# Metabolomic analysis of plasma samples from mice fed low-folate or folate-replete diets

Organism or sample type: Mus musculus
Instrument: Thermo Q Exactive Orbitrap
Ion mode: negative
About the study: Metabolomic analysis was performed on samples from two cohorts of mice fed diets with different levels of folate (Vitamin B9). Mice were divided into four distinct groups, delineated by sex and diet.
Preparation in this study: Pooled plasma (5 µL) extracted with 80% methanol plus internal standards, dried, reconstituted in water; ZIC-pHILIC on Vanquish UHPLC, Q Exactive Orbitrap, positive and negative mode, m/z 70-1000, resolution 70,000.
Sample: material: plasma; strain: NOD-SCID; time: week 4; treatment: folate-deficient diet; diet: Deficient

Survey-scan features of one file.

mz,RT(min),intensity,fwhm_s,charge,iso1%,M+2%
465.305,6.47,1.4e5,51,1,32,-
330.998,6.47,1.3e5,18,-,-,-
162.078,6.47,9.7e4,14,-,-,-
859.540,6.47,8.9e4,41,-,-,-
451.137,6.47,8.1e4,18,-,-,-
988.682,6.47,5.5e4,19,1,68,-
167.108,6.47,5.4e4,69,-,-,-
121.041,6.47,4.9e4,16,-,-,-
186.057,6.47,4.9e4,14,-,-,-
265.094,6.47,4.7e4,24,-,-,-
135.971,6.47,4.5e4,75,-,-,-
130.067,6.47,4.4e4,18,-,-,-
282.110,6.47,4.3e4,38,-,-,-
361.969,6.47,4.1e4,15,-,-,-
385.035,6.47,3.2e4,12,-,-,-
883.541,6.49,7.4e4,45,-,-,-
269.078,6.49,6.0e4,16,-,-,-
484.994,6.49,4.3e4,22,-,-,-
117.056,6.49,3.9e4,81,-,-,-
861.557,6.50,1.0e5,39,-,-,-
337.143,6.50,9.5e4,21,-,-,-
419.012,6.50,5.4e4,54,-,-,-
98.398,6.50,5.1e4,13,-,-,-
208.935,6.50,4.7e4,35,-,-,-
254.016,6.50,4.5e4,32,-,-,-
203.542,6.50,4.4e4,15,-,-,-
296.115,6.50,3.7e4,92,-,-,-
380.907,6.50,3.6e4,23,-,-,-
889.577,6.50,3.4e4,15,-,-,-
309.102,6.50,3.2e4,9,-,-,-
316.111,6.52,1.1e5,15,-,-,-
90.954,6.52,5.2e4,27,-,-,-
190.055,6.52,5.0e4,14,-,-,-
325.185,6.52,3.9e4,58,-,-,-
96.009,6.52,3.9e4,90,-,-,-
383.042,6.52,3.3e4,13,-,-,-
310.097,6.54,2.5e5,18,1,11,-
253.051,6.54,1.3e5,14,-,-,-
392.127,6.54,9.4e4,28,-,-,-
352.108,6.54,8.2e4,25,-,-,-
241.109,6.54,4.3e4,27,-,-,-
233.925,6.54,4.1e4,25,-,-,-
265.058,6.56,1.4e5,28,-,-,-
137.025,6.56,4.3e4,45,-,-,-
185.119,6.56,3.8e4,38,-,-,-
414.109,6.56,3.8e4,22,-,-,-
496.123,6.58,1.3e5,22,-,-,-
182.013,6.58,9.4e4,13,-,-,-
242.177,6.58,3.2e4,11,-,-,-
276.932,6.60,9.0e4,48,-,-,-
292.892,6.60,5.8e4,24,-,-,-
411.091,6.60,5.6e4,35,-,-,-
173.540,6.60,5.0e4,21,-,-,-
331.030,6.60,4.9e4,14,-,-,-
372.972,6.60,4.4e4,36,-,-,-
698.491,6.60,3.5e4,72,-,-,-
155.947,6.62,4.7e4,48,-,-,-
220.937,6.62,4.3e4,15,-,-,-
467.142,6.62,3.5e4,14,-,-,-
424.174,6.62,3.2e4,9,-,-,-
348.088,6.64,4.3e5,22,1,13,-
201.114,6.64,1.1e5,24,-,-,-
121.051,6.64,5.0e4,8,-,-,-
240.891,6.64,4.8e4,9,-,-,-
156.944,6.64,3.8e4,22,-,-,-
159.030,6.64,3.3e4,33,-,-,-
229.156,6.66,7.7e4,20,-,-,-
174.955,6.66,7.6e4,14,-,-,-
145.062,6.66,3.8e4,12,-,-,-
110.036,6.66,3.3e4,5,-,-,-
285.800,6.68,8.9e4,142,-,-,-
301.141,6.68,8.2e4,18,-,-,-
150.068,6.68,4.9e4,13,-,-,-
82.030,6.68,3.6e4,21,-,-,-
343.064,6.68,3.5e4,11,-,-,-
144.031,6.70,2.6e5,14,-,-,-
126.020,6.70,1.6e5,13,-,-,-
194.058,6.70,7.2e4,17,-,-,-
303.766,6.70,3.5e4,62,-,-,-
361.039,6.70,3.5e4,11,-,-,-
189.005,6.70,3.1e4,22,-,-,-
340.105,6.72,2.1e5,15,1,22,-
187.025,6.72,6.8e4,33,-,-,-
186.018,6.72,5.5e4,16,-,-,-
280.904,6.72,3.8e4,18,-,-,-
114.902,6.72,3.7e4,14,-,-,-
169.062,6.72,3.6e4,14,-,-,-
303.120,6.74,1.5e5,19,-,-,-
249.008,6.74,1.3e5,13,-,-,-
236.106,6.74,7.8e4,146,-,-,-
159.078,6.74,5.1e4,21,-,-,-
183.103,6.74,4.9e4,151,-,-,-
264.061,6.74,4.5e4,17,-,-,-
185.057,6.74,3.6e4,25,-,-,-
79.957,6.76,1.3e5,8,-,-,-
367.152,6.76,7.5e4,13,-,-,-
312.113,6.76,5.0e4,14,-,-,-
222.099,6.76,4.5e4,21,-,-,-
192.034,6.76,4.2e4,11,-,-,-
766.545,6.76,3.9e4,34,-,-,-
298.762,6.76,3.7e4,39,-,-,-
305.764,6.76,3.6e4,24,-,-,-
225.025,6.76,3.4e4,21,-,-,-
127.052,6.78,5.5e4,32,-,-,-
141.067,6.78,5.0e4,18,-,-,-
163.051,6.78,4.2e4,13,-,-,-
378.965,6.78,3.9e4,16,-,-,-
223.073,6.78,3.5e4,11,-,-,-
308.078,6.80,1.6e5,14,-,-,-
180.053,6.80,7.7e4,12,-,-,-
202.969,6.80,7.3e4,14,-,-,-
294.102,6.80,6.5e4,18,-,-,-
266.039,6.80,5.9e4,14,-,-,-
368.071,6.80,4.1e4,8,-,-,-
196.073,6.82,1.6e5,13,-,-,-
143.035,6.82,1.4e5,15,-,-,-
301.006,6.82,1.2e5,16,-,-,-
122.976,6.82,1.1e5,77,-,-,-
298.957,6.82,7.8e4,16,-,-,-
344.017,6.82,7.7e4,15,-,-,-
217.053,6.82,7.2e4,12,-,-,-
376.935,6.82,6.9e4,15,-,-,-
229.034,6.82,6.6e4,15,-,-,-
134.028,6.82,5.3e4,11,-,-,-
346.083,6.82,4.5e4,13,-,-,-
317.020,6.82,4.4e4,16,-,-,-
304.035,6.82,4.1e4,13,-,-,-
167.054,6.82,3.7e4,22,-,-,-
261.079,6.82,3.5e4,13,-,-,-
223.009,6.84,4.3e5,14,-,-,-
367.038,6.84,4.1e5,11,1,11,-
173.057,6.84,3.6e5,15,-,-,-
335.116,6.84,3.5e5,9,1,18,-
345.013,6.84,2.7e5,16,1,16,-
199.038,6.84,2.3e5,12,-,-,-
79.957,6.84,1.8e5,9,-,-,-
318.997,6.84,1.2e5,15,-,-,-
222.013,6.84,1.1e5,14,-,-,-
201.036,6.84,8.4e4,14,-,-,-
203.054,6.84,8.1e4,13,-,-,-
246.067,6.84,8.0e4,7,-,-,-
299.991,6.84,6.7e4,14,-,-,-
431.105,6.84,6.4e4,12,-,-,-
207.069,6.84,5.9e4,11,-,-,-
353.127,6.84,5.9e4,7,-,-,-
97.030,6.84,5.7e4,15,-,-,-
342.136,6.84,5.6e4,129,-,-,-
349.113,6.84,5.5e4,9,-,-,-
243.088,6.84,5.4e4,136,-,-,-
170.083,6.84,5.1e4,64,-,-,-
205.160,6.84,5.1e4,75,-,-,-
413.094,6.84,4.5e4,6,-,-,-
377.144,6.84,4.4e4,21,-,-,-
221.083,6.84,4.1e4,76,-,-,-
106.981,6.84,4.0e4,6,-,-,-
312.732,6.84,3.9e4,37,-,-,-
131.072,6.84,3.4e4,68,-,-,-
405.147,6.84,3.2e4,15,-,-,-
249.025,6.84,3.2e4,13,-,-,-
113.025,6.86,3.5e5,15,1,8,-
247.064,6.86,3.0e5,11,-,-,-
163.055,6.86,2.2e5,14,-,-,-
300.987,6.86,2.1e5,16,1,11,-
125.991,6.86,2.1e5,12,-,-,-
124.987,6.86,2.0e5,12,-,-,-
290.094,6.86,1.9e5,11,-,-,-
131.035,6.86,1.6e5,16,-,-,-
124.997,6.86,1.5e5,6,-,-,-
297.048,6.86,1.4e5,171,-,-,-
145.051,6.86,1.3e5,16,-,-,-
130.051,6.86,1.2e5,18,-,-,-
71.014,6.86,8.7e4,16,-,-,-
374.150,6.86,8.4e4,15,-,-,-
334.120,6.86,7.6e4,12,-,-,-
203.068,6.86,7.0e4,12,-,-,-
386.082,6.86,6.8e4,8,-,-,-
289.018,6.86,6.4e4,19,-,-,-
125.025,6.86,6.2e4,15,-,-,-
311.043,6.86,6.1e4,8,-,-,-
499.185,6.86,5.9e4,8,-,-,-
163.008,6.86,5.9e4,7,-,-,-
125.030,6.86,5.3e4,11,-,-,-
160.992,6.86,4.8e4,13,-,-,-
203.042,6.86,4.6e4,14,-,-,-
269.104,6.86,4.1e4,138,-,-,-
336.080,6.86,4.1e4,11,-,-,-
287.798,6.86,3.7e4,113,-,-,-
224.028,6.86,3.7e4,19,-,-,-
465.056,6.86,3.6e4,7,-,-,-
455.159,6.86,3.4e4,5,-,-,-
404.125,6.86,3.4e4,5,-,-,-
144.997,6.86,3.4e4,8,-,-,-
219.171,6.86,3.2e4,25,-,-,-
387.078,6.88,1.9e5,11,-,-,-
199.098,6.88,1.1e5,35,-,-,-
116.036,6.88,1.0e5,14,-,-,-
265.148,6.88,8.8e4,47,-,-,-
83.014,6.88,6.8e4,20,-,-,-
209.828,6.88,5.3e4,39,-,-,-
201.018,6.88,5.1e4,15,-,-,-
445.016,6.88,4.2e4,12,-,-,-
371.067,6.88,4.0e4,115,-,-,-
93.046,6.90,2.1e5,14,-,-,-
267.035,6.90,1.7e5,18,-,-,-
167.035,6.90,8.6e4,13,-,-,-
285.046,6.90,7.5e4,12,-,-,-
295.141,6.90,6.3e4,16,-,-,-
227.093,6.90,5.6e4,152,-,-,-
163.116,6.90,5.2e4,15,-,-,-
163.072,6.90,5.2e4,11,-,-,-
239.093,6.90,4.5e4,56,-,-,-
241.010,6.90,4.3e4,16,-,-,-
318.001,6.90,4.1e4,13,-,-,-
404.980,6.90,4.0e4,15,-,-,-
135.945,6.90,4.0e4,47,-,-,-
245.067,6.92,7.7e4,13,-,-,-
174.017,6.92,5.2e4,11,-,-,-
234.935,6.92,5.0e4,15,-,-,-
225.969,6.92,5.0e4,9,-,-,-
183.042,6.92,4.8e4,12,-,-,-
127.040,6.92,4.6e4,66,-,-,-
236.933,6.92,4.0e4,9,-,-,-
185.023,6.92,3.9e4,9,-,-,-
202.120,6.92,3.8e4,14,-,-,-
369.062,6.94,3.0e5,11,-,-,-
278.125,6.94,1.6e5,15,-,-,-
366.996,6.94,3.8e4,20,-,-,-
461.161,6.94,3.3e4,21,-,-,-
216.100,6.96,2.2e5,14,-,-,-
265.045,6.96,1.9e5,14,-,-,-
158.083,6.96,6.8e4,16,-,-,-
173.093,6.96,6.4e4,16,-,-,-
264.088,6.96,4.5e4,16,-,-,-
244.060,6.96,3.8e4,14,-,-,-
186.115,6.96,3.7e4,40,-,-,-
177.093,6.96,3.3e4,24,-,-,-
114.937,6.98,4.2e5,71,-,-,-
256.095,6.98,4.6e4,12,-,-,-
454.151,6.98,3.8e4,7,-,-,-
146.083,7.00,4.4e5,13,1,7,-
230.104,7.00,2.1e5,17,1,10,-
287.151,7.00,5.6e4,19,-,-,-
376.072,7.02,1.4e5,15,1,18,-
102.056,7.02,8.4e4,28,-,-,-
257.115,7.02,4.6e4,18,-,-,-
331.996,7.02,3.4e4,15,-,-,-
161.010,7.04,9.8e4,15,-,-,-
221.067,7.04,4.2e4,21,-,-,-
759.984,7.07,7.4e4,25,-,-,-
94.982,7.07,5.1e4,7,-,-,-
140.979,7.07,3.3e4,36,-,-,-
759.859,7.11,8.2e4,7,-,-,-
242.044,7.11,7.2e4,14,-,-,-
89.026,7.11,6.1e4,17,-,-,-
215.068,7.11,4.2e4,13,-,-,-
241.120,7.11,4.2e4,17,-,-,-
226.109,7.11,3.4e4,79,-,-,-
869.126,7.13,3.3e5,43,-,-,-
128.072,7.13,1.4e5,15,-,-,-
147.067,7.13,3.5e4,12,-,-,-
233.078,7.15,1.6e5,12,-,-,-
143.047,7.15,1.5e5,11,-,-,-
194.069,7.15,6.4e4,13,-,-,-
98.398,7.15,3.7e4,12,-,-,-
75.009,7.17,2.8e5,13,-,-,-
116.067,7.17,1.0e5,5,-,-,-
759.733,7.17,6.9e4,14,2,102,-
254.104,7.17,5.8e4,34,-,-,-
157.026,7.17,5.8e4,12,-,-,-
153.093,7.17,5.6e4,24,-,-,-
116.066,7.17,4.4e4,12,-,-,-
296.075,7.17,3.5e4,13,-,-,-
269.055,7.17,3.5e4,7,-,-,-
384.179,7.17,3.5e4,23,-,-,-
96.525,7.17,3.2e4,22,-,-,-
116.075,7.19,1.0e5,8,-,-,-
113.036,7.19,7.0e4,17,-,-,-
182.965,7.19,4.5e4,102,-,-,-
779.399,7.19,3.3e4,24,2,112,-
281.113,7.21,5.2e4,20,-,-,-
869.698,7.21,4.8e4,27,-,-,-
290.038,7.21,4.7e4,15,-,-,-
220.937,7.21,4.6e4,40,-,-,-
909.428,7.21,4.0e4,13,-,-,-
99.045,7.21,3.3e4,79,-,-,-
868.267,7.23,1.5e5,11,-,-,-
197.082,7.23,9.3e4,18,-,-,-
310.130,7.23,9.1e4,125,-,-,-
168.078,7.23,9.0e4,17,-,-,-
171.042,7.23,5.4e4,12,-,-,-
327.161,7.23,3.2e4,12,-,-,-
217.109,7.25,3.7e5,17,1,11,-
868.411,7.25,3.6e5,45,1,38,-
171.067,7.25,2.9e5,18,-,-,-
127.077,7.25,1.5e5,18,-,-,-
121.082,7.25,7.1e4,13,-,-,-
117.069,7.25,6.1e4,12,-,-,-
162.961,7.25,5.7e4,47,-,-,-
144.046,7.25,4.5e4,125,-,-,-
98.398,7.25,4.5e4,8,-,-,-
112.052,7.25,3.9e4,82,-,-,-
274.130,7.25,3.7e4,20,-,-,-
125.061,7.25,3.7e4,32,-,-,-
100.041,7.25,3.5e4,43,-,-,-
241.109,7.25,3.4e4,19,-,-,-
218.829,7.25,3.4e4,50,-,-,-
81.046,7.25,3.2e4,14,-,-,-
250.073,7.27,2.3e5,15,1,20,-
294.994,7.27,9.7e4,18,-,-,-
760.109,7.27,9.2e4,12,-,-,-
255.134,7.27,6.0e4,15,-,-,-
344.147,7.27,5.3e4,15,-,-,-
152.987,7.27,5.3e4,12,-,-,-
116.105,7.27,4.8e4,15,-,-,-
328.156,7.27,4.5e4,80,-,-,-
204.914,7.27,3.7e4,43,-,-,-
302.137,7.27,3.5e4,12,-,-,-
194.940,7.29,5.1e4,65,-,-,-
192.024,7.29,3.4e4,33,-,-,-
320.897,7.29,3.4e4,34,-,-,-
179.022,7.31,4.9e4,12,-,-,-
377.143,7.31,4.2e4,39,-,-,-
869.269,7.33,2.7e5,24,-,-,-
908.424,7.33,4.9e4,32,-,-,-
850.572,7.33,4.7e4,41,-,-,-
188.940,7.33,4.5e4,61,-,-,-
760.360,7.33,4.2e4,25,-,-,-
908.676,7.35,7.8e4,17,-,-,-
304.068,7.35,6.6e4,15,-,-,-
280.904,7.35,5.2e4,40,-,-,-
216.088,7.35,3.1e4,24,-,-,-
372.972,7.37,8.9e4,24,-,-,-
181.037,7.37,8.3e4,13,-,-,-
165.077,7.37,8.2e4,12,-,-,-
729.775,7.37,3.5e4,8,-,-,-
726.739,7.37,3.3e4,13,-,-,-
282.085,7.39,4.2e5,14,1,13,-
107.934,7.39,2.4e5,214,-,-,-
358.882,7.39,4.3e4,61,-,-,-
366.081,7.41,1.6e5,18,1,14,-
909.177,7.41,6.7e4,20,-,-,-
376.137,7.41,3.8e4,26,-,-,-
173.057,7.43,3.5e5,13,1,7,-
908.926,7.43,1.0e5,30,-,-,-
94.984,7.43,3.6e4,17,-,-,-
187.098,7.45,2.3e5,20,1,11,-
326.962,7.45,1.8e5,12,-,-,-
345.024,7.45,1.0e5,12,-,-,-
174.978,7.45,6.8e4,11,-,-,-
404.939,7.45,6.0e4,12,-,-,-
98.398,7.45,4.3e4,11,-,-,-
325.145,7.45,4.1e4,12,-,-,-
298.094,7.47,1.8e5,14,1,17,-
850.906,7.47,1.5e5,33,3,87,-
292.892,7.47,1.3e5,28,-,-,-
215.104,7.47,4.6e4,19,-,-,-
134.973,7.47,4.5e4,34,-,-,-
364.085,7.47,4.0e4,12,-,-,-
119.067,7.49,5.2e4,13,-,-,-
175.073,7.51,1.7e5,13,-,-,-
132.067,7.51,1.4e5,12,-,-,-
288.022,7.51,1.1e5,9,-,-,-
729.202,7.51,1.1e5,34,-,-,-
729.346,7.51,1.1e5,18,-,-,-
251.102,7.51,9.0e4,11,-,-,-
310.903,7.51,7.0e4,40,-,-,-
840.418,7.51,3.6e4,18,-,-,-
851.408,7.53,1.1e5,11,-,-,-
729.775,7.53,5.0e4,22,-,-,-
257.116,7.53,4.5e4,9,-,-,-
198.866,7.55,1.2e5,167,-,-,-
729.489,7.55,8.0e4,25,-,-,-
98.398,7.55,4.2e4,5,-,-,-
871.270,7.55,3.5e4,15,-,-,-
215.141,7.57,5.1e4,14,-,-,-
361.152,7.57,4.0e4,20,-,-,-
889.577,7.57,3.5e4,48,-,-,-
402.135,7.59,1.8e5,20,1,15,-
729.059,7.59,7.8e4,6,-,-,-
242.104,7.59,4.8e4,89,-,-,-
310.097,7.59,4.6e4,19,-,-,-
760.359,7.59,3.8e4,11,-,-,-
966.801,7.61,1.2e5,12,-,-,-
869.721,7.61,9.5e4,7,-,-,-
869.919,7.61,8.6e4,8,-,-,-
249.008,7.61,7.8e4,14,-,-,-
210.078,7.61,3.3e4,39,-,-,-
187.109,7.63,4.1e5,14,1,8,-
151.062,7.63,1.8e5,12,-,-,-
869.818,7.63,1.1e5,19,-,-,-
967.023,7.63,7.1e4,11,-,-,-
728.916,7.63,4.9e4,17,-,-,-
413.138,7.63,4.7e4,19,-,-,-
122.025,7.63,3.4e4,50,-,-,-
242.042,7.65,1.7e5,21,-,-,-
180.059,7.65,1.7e5,14,-,-,-
381.204,7.65,6.8e4,61,-,-,-
308.014,7.65,5.2e4,21,-,-,-
966.132,7.65,4.7e4,20,-,-,-
219.099,7.65,3.6e4,35,-,-,-
